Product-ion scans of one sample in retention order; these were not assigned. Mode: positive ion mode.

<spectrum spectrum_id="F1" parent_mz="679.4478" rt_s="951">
<mz_values>377.2666 677.5340 549.3163 605.3726 378.2667 493.2507 495.2636 551.3247 606.3804 661.4396 550.3188 119.0842 607.3859 494.2556</mz_values>
<intensity_values>100 78 69 42 40 30 29 29 26 25 23 19 18 17</intensity_values>
</spectrum>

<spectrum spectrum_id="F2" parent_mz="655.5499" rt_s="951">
<mz_values>277.2517 295.2621 278.2564 296.2650 113.0605 221.1144 653.5181 297.2540 277.1351 375.2509 281.1064</mz_values>
<intensity_values>100 45 16 13 8 7 6 5 5 5 5</intensity_values>
</spectrum>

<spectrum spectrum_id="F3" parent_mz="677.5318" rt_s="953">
<mz_values>377.2642 677.5326 549.3135 567.3246 605.3678 439.1965 661.4366 511.2597 378.2663 493.2502 401.2646 495.2736 551.3315 494.2507</mz_values>
<intensity_values>100 42 33 27 23 22 22 21 20 20 20 16 16 12</intensity_values>
</spectrum>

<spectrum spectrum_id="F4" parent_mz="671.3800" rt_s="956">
<mz_values>671.3850 377.2615 414.3026 547.3936 669.4757 612.5016 170.0504 321.2281 321.2551 357.2021 611.4896 207.0151</mz_values>
<intensity_values>100 6 5 4 4 4 4 4 4 3 3 3</intensity_values>
</spectrum>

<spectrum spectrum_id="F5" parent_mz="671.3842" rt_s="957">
<mz_values>671.3832 414.2951 339.2630 295.2677 147.1130 287.1300 669.5796 669.3842 104.1132 309.2374 623.0407 217.1891 329.1741 669.5231</mz_values>
<intensity_values>100 4 2 2 2 2 1 1 1 1 1 1 1 1</intensity_values>
</spectrum>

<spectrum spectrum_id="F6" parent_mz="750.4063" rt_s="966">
<mz_values>709.3790 710.3870 711.3834 712.3915 627.4614 157.1058 710.2992 709.2969 166.0573 747.4440 111.0811</mz_values>
<intensity_values>100 52 44 13 6 4 4 4 3 3 3</intensity_values>
</spectrum>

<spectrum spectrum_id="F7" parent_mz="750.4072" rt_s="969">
<mz_values>709.3802 711.3820 710.3847 712.3851 750.4003 693.3576 709.2819 694.3535 713.3766 695.3543 627.4465 711.2750 710.2998 188.1057</mz_values>
<intensity_values>100 47 42 12 4 4 3 3 2 2 2 2 2 2</intensity_values>
</spectrum>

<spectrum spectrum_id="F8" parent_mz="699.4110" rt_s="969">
<mz_values>699.4133 697.5314 419.2456 185.1382 535.2866 133.0997 629.5022 197.0774 169.0242 109.1043</mz_values>
<intensity_values>100 23 8 6 4 4 4 4 4 3</intensity_values>
</spectrum>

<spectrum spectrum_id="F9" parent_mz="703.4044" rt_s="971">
<mz_values>671.3826 701.4296 672.3895 703.4095 700.4133 645.3647 483.2306 685.3989 631.3130 686.3992 671.2922 699.4135 646.3747 367.1437</mz_values>
<intensity_values>100 68 48 43 40 15 15 14 9 8 8 8 6 6</intensity_values>
</spectrum>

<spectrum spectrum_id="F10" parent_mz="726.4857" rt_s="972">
<mz_values>685.4343 686.4401 647.4203 687.4404 648.4125 591.3635 535.3034 592.3703 451.2289 685.3414 599.5046 496.2771 551.3289 447.2985</mz_values>
<intensity_values>100 50 17 9 8 8 6 5 4 4 3 2 2 2</intensity_values>
</spectrum>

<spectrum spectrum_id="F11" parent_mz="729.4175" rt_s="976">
<mz_values>685.4346 729.4241 686.4375 687.4481 683.4137 647.4125 648.4236 591.3632 688.4378 451.2184 592.3617 684.4288 685.3113 134.9796</mz_values>
<intensity_values>100 94 66 17 13 11 10 7 6 6 5 5 5 4</intensity_values>
</spectrum>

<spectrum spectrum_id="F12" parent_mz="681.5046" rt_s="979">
<mz_values>401.2609 681.5104 495.2742 551.3317 607.3962 123.0419 496.2705 402.2282 621.4693 552.3222 319.2269 439.1985</mz_values>
<intensity_values>100 100 59 33 26 24 20 17 17 16 15 15</intensity_values>
</spectrum>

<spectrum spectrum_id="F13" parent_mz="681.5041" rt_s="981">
<mz_values>401.2643 681.5061 402.2667 125.0200 495.2656 551.3253 299.2373 439.1980 403.2721 573.4756 607.3867 343.2254 664.4537 341.2484</mz_values>
<intensity_values>100 71 25 6 5 4 3 3 3 3 2 2 2 2</intensity_values>
</spectrum>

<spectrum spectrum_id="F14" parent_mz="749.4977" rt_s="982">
<mz_values>681.5074 401.2662 682.5129 709.3822 710.3840 402.2659 711.3732 683.5003 403.2778 684.5178 281.1414 621.4797 709.2889 661.4138</mz_values>
<intensity_values>100 84 37 35 15 14 9 8 6 5 4 3 3 3</intensity_values>
</spectrum>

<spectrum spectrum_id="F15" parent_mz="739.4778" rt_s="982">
<mz_values>681.5045 401.2642 682.5139 402.2689 681.4374 401.2235 683.5051 333.1513 736.5294 279.1278 673.5101 123.0410</mz_values>
<intensity_values>100 66 33 16 9 7 7 6 5 5 4 4</intensity_values>
</spectrum>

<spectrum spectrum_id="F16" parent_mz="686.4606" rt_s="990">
<mz_values>669.5040 670.4955 683.5201 261.2168 181.0840 195.0974 339.1405 573.4864 217.1036 574.4995</mz_values>
<intensity_values>100 97 74 61 54 46 42 39 38 38</intensity_values>
</spectrum>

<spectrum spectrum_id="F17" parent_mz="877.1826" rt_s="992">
<mz_values>541.1227 467.1018 542.1221 433.0765 359.0575 543.1182 468.1053 615.1372 434.0749 616.1407 469.1047 875.1758 360.0577 544.1163</mz_values>
<intensity_values>100 44 42 29 27 19 12 12 10 10 7 6 5 4</intensity_values>
</spectrum>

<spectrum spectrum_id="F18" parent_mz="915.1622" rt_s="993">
<mz_values>855.2076 856.2023 857.2033 858.2076 859.1649 859.2209 181.0805 855.1342 915.1500 860.1827 856.1071 858.1286 188.9693</mz_values>
<intensity_values>100 87 67 34 8 7 6 6 5 5 5 4 4</intensity_values>
</spectrum>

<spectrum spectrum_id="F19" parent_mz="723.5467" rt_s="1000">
<mz_values>723.5527 685.4343 445.2879 361.2649 686.4515 446.3073 607.3892 551.3201 305.2450 361.2263 663.4503 595.4685 353.2081 175.1084</mz_values>
<intensity_values>100 54 42 14 11 8 8 7 6 6 5 5 5 5</intensity_values>
</spectrum>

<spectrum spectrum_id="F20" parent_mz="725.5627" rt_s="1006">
<mz_values>685.4329 725.5674 686.4410 687.4449 723.5490 665.5381 587.5394 363.2888 657.5172 597.4991 148.9991 680.4363 607.3849 154.9610</mz_values>
<intensity_values>100 80 44 13 12 5 4 4 4 4 3 3 3 3</intensity_values>
</spectrum>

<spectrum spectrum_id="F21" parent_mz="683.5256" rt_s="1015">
<mz_values>401.2622 683.5195 402.2706 403.2872 343.2167 156.9858 349.1698 179.0729</mz_values>
<intensity_values>100 96 30 26 10 10 10 9</intensity_values>
</spectrum>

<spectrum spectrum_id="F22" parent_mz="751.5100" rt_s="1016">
<mz_values>683.5195 401.2646 684.5245 402.2627 685.5309 709.3702 403.2738 683.4240 704.5300 407.9354 712.3804 88.1112 710.3757 749.2643</mz_values>
<intensity_values>100 73 44 13 13 10 9 6 6 5 5 4 4 4</intensity_values>
</spectrum>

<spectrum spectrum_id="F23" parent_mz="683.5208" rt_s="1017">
<mz_values>401.2655 683.5251 402.2694 403.2780 125.0166 607.3720 403.2373 145.0575 552.3379 325.1102 496.2753 401.1807 231.0484</mz_values>
<intensity_values>100 80 28 6 5 3 2 2 2 2 2 2 2</intensity_values>
</spectrum>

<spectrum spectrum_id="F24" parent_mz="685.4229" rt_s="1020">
<mz_values>401.2627 683.5189 402.2714 403.2688 209.0860 237.1096 195.0977 135.0461</mz_values>
<intensity_values>100 73 35 7 5 5 5 5</intensity_values>
</spectrum>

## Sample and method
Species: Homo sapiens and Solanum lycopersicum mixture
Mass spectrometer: maXis
Study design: Benchmark dataset of defined mixtures of four extracts (NIST human serum, two human fecal samples, tomato seedling) at different ratios, run in triplicate. Three chromatographic conditions were run on a qTOF to test ordination methods.
Serum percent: 25
Material: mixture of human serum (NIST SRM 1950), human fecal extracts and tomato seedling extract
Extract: 70/30 methanol/water, SPE Oasis HLB
Title: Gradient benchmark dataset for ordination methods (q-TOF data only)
